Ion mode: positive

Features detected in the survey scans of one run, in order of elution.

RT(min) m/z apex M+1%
2.75 1107.085 9.4e3 -
2.75 1134.030 9.3e3 -
2.75 1117.426 7.6e3 100
2.76 1116.346 8.4e4 -
2.76 1123.999 5.4e4 -
2.76 1116.136 3.8e4 -
2.76 1103.991 2.5e4 -
2.76 1125.752 2.4e4 68
2.76 1101.048 2.3e4 231
2.76 1111.033 2.0e4 -
2.76 1110.172 1.9e4 -
2.76 1149.235 1.8e4 -
2.76 1107.779 1.8e4 -
2.76 1127.989 1.5e4 -
2.76 1132.195 1.5e4 -
2.76 1132.588 1.5e4 -
2.76 1130.575 1.5e4 -
2.76 1141.424 1.3e4 -
2.76 1140.135 1.3e4 -
2.76 1140.349 1.2e4 222
2.76 1147.425 1.0e4 211
2.76 1119.513 8.7e3 134
2.76 1138.043 8.0e3 -
2.77 1134.328 4.0e4 -
2.77 1126.296 3.3e4 63
2.77 1118.730 3.0e4 -
2.77 1127.460 2.6e4 -
2.77 1103.063 2.4e4 -
2.77 1148.284 2.0e4 -
2.77 1126.388 1.8e4 -
2.77 1123.734 1.8e4 -
2.77 1109.636 1.8e4 -
2.77 1140.124 1.7e4 -
2.77 1142.026 1.5e4 -
2.77 1127.061 1.4e4 -
2.77 1110.027 1.3e4 -
2.77 1148.652 1.3e4 -
2.77 1131.010 1.2e4 -
2.77 1112.719 1.2e4 -
2.77 1114.899 9.7e3 -
2.77 1135.915 8.5e3 -
2.77 1110.252 8.5e3 -
2.77 1143.064 7.6e3 -
2.79 1100.374 1.1e5 49
2.79 1132.108 3.1e4 -
2.79 1122.302 3.1e4 -
2.79 1114.140 3.0e4 -
2.79 1110.797 2.8e4 -
2.79 1148.162 2.1e4 -
2.79 1125.830 1.9e4 -
2.79 1111.274 1.9e4 -
2.79 1121.761 1.8e4 -
2.79 1130.459 1.6e4 -
2.79 1126.658 1.4e4 -
2.79 1119.435 1.3e4 -
2.79 1128.121 1.1e4 -
2.79 1127.831 8.6e3 -
2.80 1113.753 6.2e4 -
2.80 1100.911 4.4e4 -
2.80 1115.344 3.1e4 -
2.80 1121.838 3.1e4 -
2.80 1102.913 2.6e4 -
2.80 1106.940 2.5e4 154
2.80 1107.951 2.5e4 -
2.80 1132.947 2.0e4 -
2.80 1138.119 1.5e4 -
2.80 1134.968 1.5e4 -
2.80 1141.305 1.2e4 -
2.80 1142.507 1.1e4 68
2.80 1128.388 1.1e4 90
2.80 1140.420 1.0e4 -
2.80 1146.350 9.2e3 -
2.80 1123.921 7.0e3 -
2.81 1133.324 4.7e4 -
2.81 1104.162 4.0e4 -
2.81 1105.378 2.0e4 -
2.81 1139.759 2.0e4 -
2.81 1105.302 1.9e4 -
2.81 1108.882 1.7e4 -
2.81 1100.039 1.6e4 -
2.81 1128.778 1.6e4 -
2.81 1140.836 1.5e4 -
2.81 1112.459 1.4e4 160
2.81 1133.023 1.4e4 -
2.81 1131.097 1.3e4 -
2.81 1128.565 1.2e4 -
2.81 1119.888 1.0e4 -
2.81 1146.681 7.3e3 -
2.82 1106.270 1.1e5 67
2.82 1135.290 8.2e4 -
2.82 1139.577 7.2e4 30
2.82 1100.538 3.6e4 -
2.82 1115.258 3.4e4 -
2.82 1103.918 3.2e4 -
2.82 1120.139 3.1e4 -
2.82 1129.771 3.1e4 53
2.82 1136.116 2.3e4 -
2.82 1121.232 2.0e4 165
2.82 1118.643 2.0e4 -
2.82 1144.671 1.9e4 -
2.82 1109.962 1.9e4 -
2.82 1104.067 1.6e4 -
2.82 1102.053 1.5e4 -
2.82 1147.226 1.4e4 -
2.82 1130.938 1.4e4 -
2.82 1125.056 1.3e4 -
2.82 1138.256 1.2e4 -
2.82 1122.436 1.1e4 -
2.82 1115.462 1.1e4 -
2.82 1141.947 9.6e3 -
2.83 1143.976 7.3e4 -
2.83 1119.580 6.4e4 -
2.83 1102.731 5.8e4 -
2.83 1139.679 4.5e4 -
2.83 1107.585 4.1e4 -
2.83 1144.275 3.8e4 -
2.83 1105.933 3.1e4 -
2.83 1130.660 3.1e4 -
2.83 1130.839 2.8e4 -
2.83 1100.744 2.5e4 -
2.83 1142.365 2.4e4 -
2.83 1108.011 2.2e4 89
2.83 1112.981 2.1e4 -
2.83 1125.450 2.1e4 56
2.83 1122.242 1.6e4 -
2.83 1116.511 1.5e4 -
2.83 1123.441 1.4e4 -
2.83 1106.084 1.4e4 105
2.83 1131.235 1.1e4 -
2.85 1130.316 1.2e5 55
2.85 1124.612 9.7e4 22
2.85 1114.758 5.3e4 -
2.85 1100.814 4.7e4 -
2.85 1149.626 3.1e4 -
2.85 1144.364 2.7e4 -
2.85 1124.822 2.6e4 -
2.85 1117.223 1.7e4 158
2.85 1126.140 1.2e4 -
2.85 1135.033 1.1e4 -
2.85 1108.518 1.1e4 181
2.85 1102.818 8.1e3 -
2.85 1149.057 8.0e3 -
2.85 1121.105 6.4e3 -
2.88 1153.848 1.2e4 -
2.88 1152.827 9.7e3 -
2.88 1180.393 8.6e3 -
2.88 1179.026 5.6e3 -
2.89 1165.741 1.3e4 -
2.89 1184.840 9.8e3 65
2.89 1164.068 9.6e3 -
2.89 1181.103 7.6e3 -
2.91 1179.673 1.7e4 -
2.91 1153.002 1.1e4 -
2.91 1179.784 1.0e4 -
2.91 1197.218 1.0e4 -
2.91 1152.719 9.4e3 -
2.91 1151.537 8.9e3 -
2.91 1162.997 8.7e3 -
2.91 1178.544 7.3e3 -
2.91 1179.399 6.2e3 -
2.92 1175.786 9.3e3 -
2.92 1198.023 9.0e3 -
2.92 1168.462 8.0e3 -
2.92 1191.173 7.3e3 -
2.92 1198.526 5.7e3 -
2.92 1162.067 3.0e3 -
2.93 1196.028 1.2e4 -
2.93 1191.866 7.5e3 -
2.93 1155.388 7.1e3 -
2.94 1194.900 7.4e3 -
2.95 1185.718 9.7e3 -
2.98 1170.772 1.3e4 -
